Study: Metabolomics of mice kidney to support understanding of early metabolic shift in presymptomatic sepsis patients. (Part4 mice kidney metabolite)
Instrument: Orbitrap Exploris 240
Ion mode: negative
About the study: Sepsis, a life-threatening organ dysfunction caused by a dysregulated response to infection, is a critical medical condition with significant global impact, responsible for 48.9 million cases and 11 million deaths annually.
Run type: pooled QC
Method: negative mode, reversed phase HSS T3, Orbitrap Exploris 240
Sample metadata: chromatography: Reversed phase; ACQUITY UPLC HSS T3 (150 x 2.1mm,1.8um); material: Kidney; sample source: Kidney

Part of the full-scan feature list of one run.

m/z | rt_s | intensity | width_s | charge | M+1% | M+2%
112.986 | 3 | 5.9e5 | 11 | - | - | -
100.934 | 12 | 1.3e6 | 6 | - | - | -
207.837 | 12 | 6.1e5 | 12 | - | - | -
205.840 | 12 | 5.6e5 | 13 | - | - | -
112.986 | 13 | 5.3e5 | 9 | - | - | -
125.873 | 14 | 1.5e6 | 11 | 1 | 3 | 66
215.868 | 15 | 1.5e6 | 11 | 1 | 2 | 70
145.931 | 18 | 2.6e6 | 25 | 1 | 2 | 1
134.865 | 19 | 1.1e6 | 19 | - | - | -
231.932 | 19 | 7.3e5 | 45 | - | - | -
198.936 | 20 | 1.1e6 | 41 | - | - | -
187.942 | 20 | 6.0e5 | 45 | - | - | -
146.939 | 21 | 2.6e6 | 10 | 1 | 2 | 1
190.928 | 21 | 1.5e6 | 10 | 1 | 3 | -
102.949 | 21 | 9.3e5 | 10 | 1 | 2 | -
336.859 | 21 | 6.1e5 | 7 | 1 | 9 | 19
132.868 | 21 | 1.2e6 | 20 | - | - | -
155.874 | 22 | 6.4e5 | 20 | - | - | -
112.986 | 36 | 6.7e5 | 19 | - | - | -
137.899 | 37 | 6.3e5 | 41 | - | - | -
197.902 | 37 | 6.1e5 | 43 | 1 | 3 | 34
112.986 | 44 | 6.6e5 | 4 | - | - | -
127.870 | 46 | 9.3e5 | 35 | 1 | 3 | 17
215.868 | 46 | 1.7e6 | 35 | 1 | 2 | 65
207.837 | 46 | 4.8e5 | 32 | 1 | 2 | -
205.840 | 46 | 4.8e5 | 32 | - | - | -
145.931 | 47 | 2.1e6 | 13 | - | - | -
112.986 | 51 | 6.7e5 | 8 | - | - | -
225.897 | 53 | 2.2e6 | 40 | - | - | -
125.873 | 53 | 1.4e6 | 35 | - | - | -
135.902 | 54 | 2.0e6 | 41 | - | - | -
227.894 | 54 | 6.8e5 | 40 | - | - | -
112.986 | 55 | 7.4e5 | 6 | - | - | -
235.926 | 60 | 2.8e6 | 50 | 1 | 5 | 2
174.956 | 61 | 7.7e6 | 4 | 1 | 3 | 1
158.979 | 61 | 5.9e6 | 4 | 1 | 12 | 16
272.959 | 61 | 2.8e6 | 4 | 1 | 28 | 25
145.931 | 61 | 2.7e6 | 12 | - | - | -
130.984 | 61 | 2.5e6 | 4 | 1 | 2 | 15
146.961 | 61 | 1.8e6 | 4 | 1 | 3 | -
288.936 | 61 | 1.5e6 | 4 | 1 | 15 | 13
207.931 | 61 | 1.2e6 | 49 | 1 | 3 | 2
114.989 | 61 | 8.6e5 | 3 | 1 | 10 | 13
114.989 | 62 | 6.4e5 | 3 | 1 | 14 | 17
68.996 | 64 | 5.9e5 | 14 | - | - | -
213.086 | 65 | 1.6e6 | 3 | - | - | -
145.098 | 65 | 5.7e5 | 3 | - | - | -
112.986 | 65 | 2.2e7 | 3 | 1 | 2 | -
96.970 | 65 | 1.6e7 | 3 | - | - | -
164.957 | 65 | 5.1e6 | 3 | - | - | -
248.960 | 65 | 5.0e6 | 3 | - | - | -
270.900 | 65 | 3.5e6 | 3 | - | - | -
128.960 | 65 | 3.3e6 | 3 | 1 | 2 | 8
264.934 | 65 | 3.2e6 | 3 | - | - | -
254.926 | 65 | 2.7e6 | 3 | - | - | -
180.973 | 65 | 2.6e6 | 3 | - | - | -
338.888 | 65 | 2.2e6 | 3 | - | - | -
332.922 | 65 | 2.1e6 | 3 | - | - | -
316.948 | 65 | 1.8e6 | 3 | - | - | -
286.874 | 65 | 1.7e6 | 3 | - | - | -
354.862 | 65 | 1.7e6 | 3 | - | - | -
348.896 | 65 | 1.4e6 | 3 | - | - | -
322.914 | 65 | 1.2e6 | 3 | - | - | -
422.849 | 65 | 1.1e6 | 3 | - | - | -
180.931 | 65 | 1.0e6 | 3 | - | - | -
196.947 | 65 | 1.0e6 | 3 | - | - | -
406.875 | 65 | 9.6e5 | 3 | - | - | -
186.939 | 65 | 8.5e5 | 3 | - | - | -
232.944 | 65 | 8.3e5 | 3 | - | - | -
400.909 | 65 | 8.2e5 | 3 | - | - | -
216.928 | 65 | 7.2e5 | 3 | - | - | -
102.957 | 66 | 2.4e6 | 2 | - | - | -
92.928 | 67 | 3.4e6 | 2 | - | - | -
94.925 | 67 | 2.2e6 | 2 | - | - | -
154.928 | 67 | 1.1e6 | 3 | - | - | -
108.902 | 67 | 9.3e5 | 2 | - | - | -
104.954 | 67 | 7.5e5 | 3 | - | - | -
160.842 | 67 | 1.6e7 | 3 | 1 | 2 | 97
215.033 | 67 | 1.5e7 | 3 | - | - | -
164.836 | 67 | 5.1e6 | 3 | 1 | 2 | 12
239.017 | 67 | 1.5e6 | 3 | 1 | 5 | 8
171.006 | 67 | 1.1e6 | 5 | - | - | -
158.847 | 67 | 9.0e5 | 3 | - | - | -
172.842 | 67 | 6.2e5 | 3 | - | - | -
174.840 | 67 | 5.7e5 | 3 | - | - | -
197.808 | 68 | 6.0e7 | 3 | 1 | 3 | 47
195.811 | 68 | 4.9e7 | 3 | 1 | 2 | -
201.802 | 68 | 5.8e6 | 3 | - | - | -
225.062 | 68 | 4.0e6 | 4 | 1 | 8 | -
193.816 | 68 | 2.8e6 | 3 | - | - | -
104.035 | 68 | 2.7e6 | 3 | 1 | 5 | -
202.079 | 68 | 1.8e6 | 5 | 1 | 18 | -
179.056 | 68 | 1.5e6 | 4 | - | - | -
181.966 | 68 | 1.3e6 | 3 | - | - | -
205.840 | 68 | 9.6e5 | 3 | - | - | -
207.837 | 68 | 9.0e5 | 3 | - | - | -
183.963 | 68 | 5.2e5 | 2 | - | - | -
243.966 | 68 | 5.1e5 | 2 | - | - | -
124.007 | 69 | 2.9e7 | 3 | 1 | 2 | 4
132.030 | 69 | 6.2e6 | 3 | 1 | 4 | -
271.004 | 69 | 1.5e6 | 3 | - | - | -
249.022 | 69 | 1.4e6 | 3 | - | - | -
132.868 | 69 | 1.3e6 | 7 | - | - | -
134.865 | 69 | 1.0e6 | 7 | - | - | -
131.046 | 69 | 7.8e5 | 3 | - | - | -
286.978 | 69 | 7.1e5 | 3 | - | - | -
193.035 | 69 | 1.4e7 | 4 | 1 | 7 | 2
110.985 | 69 | 5.1e6 | 3 | - | - | -
78.959 | 69 | 4.7e6 | 3 | - | - | -
154.062 | 69 | 2.3e6 | 3 | 1 | 5 | -
271.827 | 69 | 1.9e6 | 3 | - | - | -
235.850 | 69 | 1.8e6 | 3 | - | - | -
273.824 | 69 | 1.8e6 | 3 | - | - | -
237.847 | 69 | 1.2e6 | 3 | - | - | -
113.024 | 69 | 9.6e5 | 4 | - | - | -
131.035 | 69 | 9.6e5 | 4 | - | - | -
103.004 | 69 | 5.8e5 | 4 | - | - | -
318.050 | 69 | 5.4e5 | 3 | - | - | -
175.025 | 69 | 4.8e5 | 4 | - | - | -
275.821 | 69 | 4.7e5 | 3 | - | - | -
157.931 | 70 | 1.2e6 | 7 | - | - | -
191.020 | 70 | 9.9e5 | 4 | 1 | 9 | -
233.930 | 70 | 6.7e5 | 6 | - | - | -
189.940 | 70 | 5.1e5 | 7 | - | - | -
231.932 | 71 | 2.4e7 | 7 | - | - | -
187.942 | 71 | 2.0e7 | 7 | - | - | -
232.931 | 71 | 2.7e6 | 5 | 1 | 15 | -
188.942 | 71 | 1.9e6 | 7 | 1 | 15 | -
229.937 | 71 | 1.2e6 | 6 | 1 | 4 | -
185.947 | 71 | 9.9e5 | 7 | 1 | 6 | 16
143.952 | 71 | 9.2e5 | 7 | - | - | -
175.942 | 71 | 6.2e5 | 7 | - | - | -
186.934 | 71 | 5.7e5 | 7 | - | - | -
141.936 | 71 | 5.1e5 | 7 | - | - | -
195.051 | 71 | 4.1e7 | 3 | 1 | 8 | 1
324.094 | 71 | 2.4e6 | 3 | 1 | 13 | -
177.040 | 71 | 8.2e5 | 3 | - | - | -
391.110 | 71 | 4.8e5 | 2 | - | - | -
145.062 | 72 | 1.7e6 | 3 | - | - | -
124.991 | 72 | 9.0e5 | 5 | - | - | -
74.025 | 72 | 8.1e5 | 3 | - | - | -
118.051 | 73 | 3.7e6 | 3 | 1 | 4 | -
175.072 | 73 | 2.1e6 | 3 | 1 | 6 | -
131.083 | 73 | 1.5e6 | 3 | - | - | -
173.104 | 73 | 5.4e6 | 3 | 1 | 7 | -
165.041 | 73 | 3.2e6 | 5 | 1 | 6 | 2
245.043 | 73 | 9.5e5 | 4 | 1 | 9 | -
219.062 | 73 | 6.4e5 | 3 | - | - | -
146.046 | 74 | 2.7e7 | 3 | 1 | 6 | 1
128.035 | 74 | 2.3e6 | 3 | 1 | 5 | -
383.100 | 74 | 2.2e6 | 3 | 1 | 16 | -
102.056 | 74 | 9.4e5 | 3 | - | - | -
353.090 | 74 | 7.8e5 | 3 | - | - | -
381.085 | 74 | 7.0e5 | 3 | 1 | 13 | -
367.105 | 74 | 6.9e5 | 3 | 1 | 21 | -
151.077 | 74 | 6.3e5 | 4 | - | - | -
382.104 | 74 | 5.1e5 | 3 | - | - | -
126.905 | 74 | 9.0e6 | 2 | - | - | -
385.116 | 74 | 2.4e6 | 3 | - | - | -
355.105 | 74 | 1.7e6 | 3 | - | - | -
369.121 | 74 | 1.7e6 | 3 | 1 | 16 | -
325.095 | 74 | 1.6e6 | 3 | - | - | -
224.804 | 74 | 9.9e5 | 3 | - | - | -
316.739 | 74 | 8.1e5 | 3 | - | - | -
323.079 | 74 | 8.1e5 | 3 | 1 | 10 | -
94.981 | 74 | 6.3e5 | 3 | - | - | -
384.120 | 74 | 5.8e5 | 3 | - | - | -
217.049 | 75 | 4.1e6 | 3 | 1 | 7 | 34
371.137 | 75 | 2.6e6 | 3 | - | - | -
135.030 | 75 | 2.4e6 | 4 | 1 | 5 | -
68.996 | 75 | 1.9e6 | 4 | - | - | -
217.030 | 75 | 9.6e5 | 4 | - | - | -
226.801 | 75 | 7.5e5 | 3 | - | - | -
139.985 | 76 | 5.8e6 | 2 | 1 | 4 | 8
341.126 | 76 | 6.8e5 | 3 | - | - | -
181.072 | 76 | 7.2e6 | 4 | 1 | 8 | 1
151.061 | 76 | 2.7e6 | 3 | 1 | 6 | -
179.056 | 76 | 1.5e6 | 6 | - | - | -
194.104 | 77 | 1.5e6 | 3 | 1 | 8 | -
89.025 | 77 | 1.4e6 | 9 | - | - | -
197.067 | 77 | 6.8e5 | 3 | - | - | -
205.083 | 78 | 1.3e6 | 3 | 1 | 7 | -
203.068 | 78 | 5.0e5 | 4 | - | - | -
112.986 | 79 | 4.0e6 | 15 | - | - | -
256.059 | 79 | 2.6e6 | 2 | - | - | -
155.874 | 79 | 8.0e5 | 3 | - | - | -
258.056 | 79 | 7.9e5 | 2 | 1 | 9 | -
161.009 | 79 | 7.4e5 | 3 | - | - | -
293.013 | 79 | 6.7e5 | 3 | - | - | -
215.033 | 79 | 6.6e5 | 2 | - | - | -
214.997 | 79 | 6.6e5 | 2 | - | - | -
157.872 | 79 | 5.5e5 | 3 | - | - | -
245.043 | 79 | 5.1e5 | 3 | - | - | -
275.002 | 79 | 5.0e5 | 2 | - | - | -
365.049 | 80 | 5.9e6 | 3 | 1 | 10 | -
347.038 | 80 | 1.8e6 | 3 | 1 | 10 | -
149.046 | 80 | 8.4e5 | 5 | 1 | 7 | -
395.096 | 80 | 7.4e5 | 3 | - | - | -
134.865 | 80 | 6.8e5 | 9 | - | - | -
329.028 | 80 | 6.8e5 | 3 | 1 | 13 | -
185.022 | 80 | 1.2e8 | 3 | 1 | 5 | 1
371.051 | 80 | 1.6e7 | 3 | 1 | 10 | 3
231.932 | 80 | 8.9e6 | 4 | - | - | -
187.942 | 80 | 7.6e6 | 4 | - | - | -
406.112 | 80 | 7.4e6 | 4 | 1 | 15 | 3
110.985 | 80 | 5.0e6 | 3 | - | - | -
232.931 | 80 | 9.5e5 | 4 | 1 | 16 | -
152.996 | 80 | 8.6e5 | 3 | - | - | -
188.942 | 80 | 7.6e5 | 4 | 1 | 14 | -
78.959 | 80 | 5.5e5 | 3 | - | - | -
157.931 | 80 | 5.1e5 | 4 | - | - | -
279.945 | 81 | 1.4e6 | 3 | 1 | 10 | -
202.079 | 81 | 1.1e6 | 4 | 1 | 17 | -
284.947 | 81 | 7.5e5 | 3 | - | - | -
611.000 | 81 | 7.5e5 | 3 | - | - | -
260.125 | 82 | 1.1e6 | 3 | 1 | 10 | -
132.868 | 82 | 8.6e5 | 9 | - | - | -
422.107 | 82 | 7.2e5 | 5 | 1 | 16 | -
317.147 | 82 | 6.5e5 | 3 | 1 | 14 | -
309.887 | 82 | 8.9e5 | 5 | - | - | -
157.037 | 82 | 5.5e5 | 3 | - | - | -
311.884 | 82 | 5.0e5 | 5 | - | - | -
334.076 | 83 | 6.0e5 | 7 | - | - | -
189.088 | 84 | 1.4e6 | 3 | 1 | 7 | -
215.160 | 84 | 6.8e5 | 3 | 1 | 7 | -
206.104 | 84 | 6.0e5 | 3 | - | - | -
160.842 | 86 | 7.0e5 | 5 | - | - | -
162.839 | 86 | 7.0e5 | 5 | 1 | 3 | 33
273.911 | 86 | 1.2e6 | 4 | 1 | 6 | 60
125.873 | 86 | 5.5e5 | 3 | - | - | -
215.869 | 86 | 5.3e5 | 3 | - | - | -
225.897 | 86 | 5.1e5 | 3 | - | - | -
197.808 | 86 | 4.8e5 | 3 | - | - | -
256.059 | 89 | 2.5e6 | 3 | 1 | 9 | 32
334.076 | 89 | 1.9e6 | 3 | 1 | 12 | -
159.078 | 89 | 1.1e6 | 3 | 1 | 6 | -
328.036 | 89 | 6.0e5 | 3 | - | - | -
87.009 | 89 | 1.5e6 | 3 | 1 | 3 | -
308.099 | 89 | 1.0e6 | 3 | 1 | 14 | -
273.910 | 91 | 2.7e6 | 4 | 1 | 6 | 63
237.934 | 91 | 1.3e6 | 4 | - | - | -
89.024 | 91 | 8.3e5 | 19 | - | - | -
149.046 | 91 | 7.6e5 | 3 | 1 | 6 | -
247.962 | 91 | 4.8e5 | 4 | - | - | -
155.874 | 91 | 7.2e5 | 4 | - | - | -
157.872 | 91 | 5.3e5 | 3 | - | - | -
296.917 | 91 | 4.9e5 | 3 | - | - | -
215.869 | 92 | 6.2e5 | 3 | - | - | -
125.873 | 92 | 6.1e5 | 4 | - | - | -
225.897 | 93 | 9.5e5 | 3 | - | - | -
135.902 | 93 | 8.0e5 | 3 | - | - | -
100.934 | 93 | 6.7e5 | 3 | - | - | -
287.926 | 93 | 4.8e5 | 2 | - | - | -
217.083 | 93 | 3.4e6 | 2 | - | - | -
88.040 | 93 | 2.7e6 | 3 | 1 | 3 | -
145.931 | 93 | 1.2e6 | 4 | - | - | -
130.062 | 93 | 8.5e5 | 3 | - | - | -
189.088 | 93 | 7.2e5 | 2 | - | - | -
244.167 | 93 | 5.8e5 | 2 | - | - | -
305.013 | 94 | 2.9e6 | 3 | 1 | 10 | 2
226.996 | 94 | 2.2e6 | 3 | 1 | 6 | 31
247.094 | 94 | 1.0e6 | 2 | - | - | -
173.009 | 94 | 8.8e5 | 3 | 1 | 8 | -
99.009 | 94 | 5.2e5 | 3 | 1 | 6 | -
166.018 | 95 | 1.1e6 | 3 | 1 | 5 | 3
115.004 | 96 | 1.3e6 | 3 | 1 | 5 | -
133.014 | 97 | 1.0e7 | 3 | 1 | 5 | 1
207.837 | 103 | 5.7e5 | 11 | 1 | 2 | 33
100.934 | 103 | 5.0e5 | 5 | - | - | -
205.840 | 104 | 5.2e5 | 11 | - | - | -
125.873 | 105 | 1.3e6 | 10 | 1 | 2 | 64
225.897 | 105 | 1.6e6 | 10 | 1 | 3 | 33
135.902 | 105 | 1.4e6 | 11 | 1 | 1 | 31
215.869 | 105 | 1.3e6 | 10 | 1 | 2 | 64
207.931 | 105 | 5.7e5 | 11 | 1 | 3 | -
235.926 | 106 | 1.8e6 | 11 | 1 | 4 | 2
146.939 | 106 | 7.8e5 | 27 | - | - | -
254.982 | 108 | 3.3e6 | 3 | 1 | 7 | 4
332.068 | 110 | 4.3e6 | 3 | 1 | 13 | 2
260.994 | 110 | 1.2e6 | 4 | - | - | -
217.004 | 110 | 8.8e5 | 3 | 1 | 4 | -
378.073 | 110 | 8.7e5 | 3 | 1 | 13 | -
288.078 | 110 | 8.6e5 | 3 | 1 | 11 | -
403.141 | 110 | 6.4e5 | 3 | - | - | -
449.147 | 110 | 5.1e5 | 3 | - | - | -
145.931 | 112 | 1.8e6 | 26 | 1 | 2 | 1
356.099 | 113 | 5.5e5 | 3 | 1 | 18 | -
203.104 | 114 | 1.5e6 | 3 | 1 | 9 | -
178.978 | 116 | 7.7e5 | 27 | - | - | -
206.973 | 116 | 6.9e5 | 14 | 1 | 6 | 2
317.937 | 119 | 5.3e5 | 4 | 1 | 9 | 60
207.837 | 121 | 5.9e5 | 8 | - | - | -
205.840 | 121 | 5.8e5 | 8 | - | - | -
215.869 | 122 | 1.5e6 | 9 | 1 | 2 | 62
125.873 | 122 | 1.3e6 | 10 | 1 | 3 | 64
225.897 | 122 | 1.5e6 | 13 | - | - | -
227.894 | 122 | 5.0e5 | 14 | 1 | 3 | -
89.024 | 124 | 1.4e6 | 3 | - | - | -
171.947 | 125 | 7.1e5 | 12 | - | - | -
89.024 | 126 | 4.3e7 | 4 | 1 | 4 | 1
187.042 | 126 | 3.7e6 | 4 | 1 | 8 | 1
231.967 | 126 | 3.1e6 | 6 | 1 | 4 | 1
186.046 | 126 | 9.5e5 | 4 | 1 | 3 | 32
227.937 | 126 | 5.8e5 | 4 | - | - | -
243.968 | 127 | 5.6e6 | 4 | - | - | -
173.963 | 127 | 8.8e5 | 4 | - | - | -
244.968 | 127 | 6.2e5 | 4 | 1 | 18 | -
231.099 | 128 | 7.4e5 | 4 | 1 | 12 | -
145.931 | 131 | 8.0e5 | 5 | - | - | -
217.119 | 132 | 6.8e5 | 5 | 1 | 9 | -
215.869 | 138 | 1.4e6 | 8 | - | - | -
125.873 | 138 | 1.3e6 | 9 | - | - | -
217.866 | 138 | 8.4e5 | 8 | 1 | 3 | 1
207.837 | 138 | 5.2e5 | 8 | - | - | -
100.934 | 139 | 8.4e5 | 3 | - | - | -
145.931 | 140 | 2.1e6 | 7 | - | - | -
396.012 | 141 | 1.6e6 | 3 | 1 | 16 | 8
292.966 | 141 | 1.4e6 | 4 | - | - | -
231.932 | 141 | 1.3e6 | 5 | - | - | -
187.942 | 141 | 1.0e6 | 5 | - | - | -
68.996 | 141 | 8.5e5 | 14 | - | - | -
148.044 | 141 | 6.8e5 | 4 | 1 | 6 | 3
442.017 | 141 | 5.2e5 | 3 | 1 | 18 | -
100.934 | 145 | 9.2e5 | 3 | - | - | -
178.978 | 150 | 7.6e5 | 120 | 1 | 4 | -
111.020 | 151 | 2.1e6 | 5 | 1 | 4 | 1
205.840 | 152 | 8.0e5 | 10 | 1 | 2 | 100
215.869 | 153 | 2.0e6 | 14 | 1 | 2 | 62
125.873 | 153 | 1.8e6 | 15 | 1 | 2 | 63
128.035 | 158 | 2.3e6 | 5 | 1 | 6 | 1
252.900 | 158 | 1.9e6 | 5 | 1 | 4 | 64
262.929 | 158 | 1.2e6 | 6 | 1 | 7 | 31
288.877 | 158 | 1.1e6 | 5 | 1 | 6 | 95
345.966 | 158 | 7.4e5 | 4 | 1 | 12 | 26
272.958 | 158 | 6.3e5 | 6 | 1 | 8 | -
309.989 | 158 | 4.9e5 | 4 | 1 | 11 | -
258.182 | 164 | 8.3e5 | 5 | 1 | 13 | -
287.926 | 171 | 3.2e6 | 5 | 1 | 7 | 62
297.955 | 172 | 1.5e6 | 5 | 1 | 9 | 28
307.984 | 172 | 9.1e5 | 5 | 1 | 10 | 2
68.996 | 172 | 7.2e5 | 17 | - | - | -
100.934 | 178 | 1.1e6 | 4 | - | - | -
129.936 | 178 | 5.4e5 | 11 | - | - | -
245.114 | 183 | 5.7e5 | 4 | 1 | 11 | -
68.996 | 184 | 4.7e5 | 24 | - | - | -
187.109 | 186 | 7.4e5 | 5 | 1 | 9 | -
197.902 | 210 | 5.7e5 | 57 | - | - | -
146.939 | 216 | 8.9e5 | 309 | - | - | -
225.897 | 218 | 2.2e6 | 57 | - | - | -
227.894 | 219 | 7.5e5 | 57 | - | - | -
167.021 | 228 | 5.5e5 | 6 | 1 | 6 | -
275.010 | 230 | 1.3e6 | 4 | - | - | -
360.099 | 230 | 1.1e6 | 4 | 1 | 15 | -
215.869 | 236 | 1.9e6 | 9 | 1 | 2 | 63
205.840 | 236 | 5.1e5 | 8 | - | - | -
207.931 | 239 | 9.0e5 | 79 | 1 | 3 | 2
145.931 | 240 | 2.5e6 | 67 | 1 | 2 | -
285.073 | 242 | 1.9e6 | 5 | - | - | -
380.224 | 242 | 1.7e6 | 4 | 1 | 14 | 2
426.230 | 242 | 1.0e6 | 4 | 1 | 17 | 3
215.869 | 247 | 1.7e6 | 5 | - | - | -
125.873 | 247 | 1.5e6 | 7 | - | - | -
100.934 | 247 | 1.2e6 | 3 | - | - | -
217.866 | 247 | 1.1e6 | 6 | 1 | 2 | 16
127.870 | 247 | 9.9e5 | 7 | - | - | -
207.837 | 247 | 6.0e5 | 5 | - | - | -
129.936 | 247 | 5.9e5 | 4 | - | - | -
205.840 | 247 | 5.1e5 | 5 | - | - | -
225.897 | 248 | 2.4e6 | 7 | 1 | 3 | -
235.926 | 248 | 2.7e6 | 78 | 1 | 5 | -
135.902 | 248 | 2.1e6 | 77 | - | - | -
137.899 | 248 | 6.8e5 | 77 | - | - | -
145.931 | 249 | 2.7e6 | 7 | 1 | 2 | 1
275.010 | 251 | 2.1e6 | 7 | - | - | -
360.099 | 252 | 6.3e6 | 5 | 1 | 15 | 2
406.104 | 252 | 2.5e6 | 5 | 1 | 16 | 3
491.194 | 252 | 1.6e6 | 4 | 1 | 23 | 4
316.109 | 252 | 1.2e6 | 5 | 1 | 15 | 2
231.020 | 252 | 1.2e6 | 5 | 1 | 4 | -
276.018 | 252 | 9.0e5 | 5 | 1 | 9 | 6
445.188 | 252 | 8.5e5 | 4 | 1 | 25 | 4
145.931 | 253 | 2.3e6 | 3 | - | - | -
474.092 | 253 | 4.8e5 | 6 | 1 | 19 | -
217.119 | 256 | 7.8e5 | 4 | 1 | 9 | -
135.031 | 257 | 1.1e7 | 3 | 1 | 6 | -
117.019 | 259 | 9.3e5 | 3 | 1 | 5 | -
225.897 | 262 | 1.7e6 | 10 | 1 | 3 | 31
135.902 | 262 | 1.3e6 | 8 | - | - | -
215.869 | 262 | 1.1e6 | 4 | 1 | 2 | 66
125.873 | 262 | 1.0e6 | 4 | 1 | 2 | 62
262.087 | 264 | 9.1e5 | 3 | 1 | 10 | 4
217.119 | 265 | 7.4e6 | 3 | 1 | 10 | -
231.932 | 265 | 1.9e6 | 4 | - | - | -
187.942 | 265 | 1.6e6 | 4 | - | - | -
180.067 | 265 | 1.5e6 | 3 | 1 | 10 | -
68.996 | 265 | 1.4e6 | 18 | - | - | -
324.989 | 265 | 5.2e5 | 4 | - | - | -
267.099 | 265 | 4.9e5 | 3 | 1 | 12 | -
286.188 | 266 | 1.3e6 | 3 | 1 | 11 | -
135.902 | 269 | 8.7e5 | 14 | 1 | 1 | -
